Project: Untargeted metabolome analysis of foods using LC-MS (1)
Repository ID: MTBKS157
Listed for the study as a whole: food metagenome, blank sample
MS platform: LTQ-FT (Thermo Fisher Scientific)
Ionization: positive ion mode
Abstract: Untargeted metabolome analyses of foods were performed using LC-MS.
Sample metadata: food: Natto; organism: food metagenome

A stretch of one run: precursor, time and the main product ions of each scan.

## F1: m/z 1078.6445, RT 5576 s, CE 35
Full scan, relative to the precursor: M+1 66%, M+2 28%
(834.5586, 100) (723.5343, 58) (965.6154, 19) (833.8779, 15) (1060.6694, 10) (1014.7675, 8)
(964.8346, 7) (894.6593, 7) (479.3326, 6) (610.4113, 5) (762.6654, 5) (947.7164, 4)
(708.5317, 4) (707.6261, 4)

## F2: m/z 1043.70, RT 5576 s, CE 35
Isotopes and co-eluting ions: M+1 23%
(1025.5677, 100) (720.6068, 27) (987.5498, 27) (841.3605, 20) (809.6218, 20) (912.4844, 16)
(590.1732, 16) (752.4043, 15) (691.6628, 13) (979.5865, 12) (682.4124, 11) (719.3344, 11)
(361.1533, 11) (1026.7894, 11)

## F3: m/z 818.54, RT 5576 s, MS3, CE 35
(746.5637, 100) (463.2847, 43) (391.3386, 19) (720.7281, 7) (774.6457, 6) (675.2667, 5)
(574.4153, 5) (730.7415, 5) (657.1489, 4) (703.5425, 4) (702.7193, 4) (800.5375, 4)
(634.4112, 3) (375.4093, 3)

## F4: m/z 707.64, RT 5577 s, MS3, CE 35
(463.3815, 100) (594.4683, 86) (391.3959, 16) (481.3693, 10)

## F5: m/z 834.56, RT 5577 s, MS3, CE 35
(762.5439, 100) (479.3046, 38) (736.6948, 21) (790.5912, 17) (761.8549, 17) (746.6669, 12)
(407.2008, 6) (816.4310, 6)

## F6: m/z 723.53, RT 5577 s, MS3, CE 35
(479.2670, 100) (610.4175, 72) (497.4322, 12) (705.5534, 5)

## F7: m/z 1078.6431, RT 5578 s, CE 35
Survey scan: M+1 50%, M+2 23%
(834.4532, 100) (723.4766, 51) (965.5381, 24) (1014.7496, 10) (1060.8051, 8) (479.3910, 7)
(708.6601, 5) (610.4383, 4) (894.5707, 4) (762.7444, 3)

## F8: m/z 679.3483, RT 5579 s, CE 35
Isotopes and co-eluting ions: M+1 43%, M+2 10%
(255.0228, 100)

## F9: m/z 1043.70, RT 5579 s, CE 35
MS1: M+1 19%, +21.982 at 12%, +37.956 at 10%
(1025.6000, 100) (842.7612, 64) (951.9257, 38) (894.6398, 36) (743.6412, 29) (720.2811, 22)
(842.0505, 15) (670.6397, 15) (701.8199, 14) (867.8505, 12) (818.3820, 12) (1021.1031, 11)
(895.4434, 11) (497.1187, 11)

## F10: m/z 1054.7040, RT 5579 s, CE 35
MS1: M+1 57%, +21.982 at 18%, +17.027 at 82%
(905.5795, 100) (923.5913, 88) (687.5237, 73) (1000.5024, 69) (686.3712, 67) (871.6718, 49)
(1011.0359, 46) (685.5786, 45) (826.8066, 45) (511.1151, 45) (614.7982, 41) (482.1982, 38)
(1026.6520, 37) (992.7469, 36)

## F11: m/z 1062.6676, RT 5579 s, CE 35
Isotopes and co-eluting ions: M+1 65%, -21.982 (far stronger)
(818.5667, 100) (707.5505, 89) (819.6283, 85) (708.6456, 51) (950.6760, 34) (949.6970, 24)
(463.3343, 18) (1045.7446, 11) (594.4502, 9) (746.6184, 6) (747.6666, 6) (1044.8147, 6)
(464.3915, 6) (595.4382, 4)

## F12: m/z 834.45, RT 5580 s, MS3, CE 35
(762.6301, 100) (479.3286, 40) (790.5579, 20) (761.5927, 13) (736.6838, 13) (637.6986, 9)
(816.3459, 8) (746.7276, 7) (650.4583, 5) (701.6826, 3)
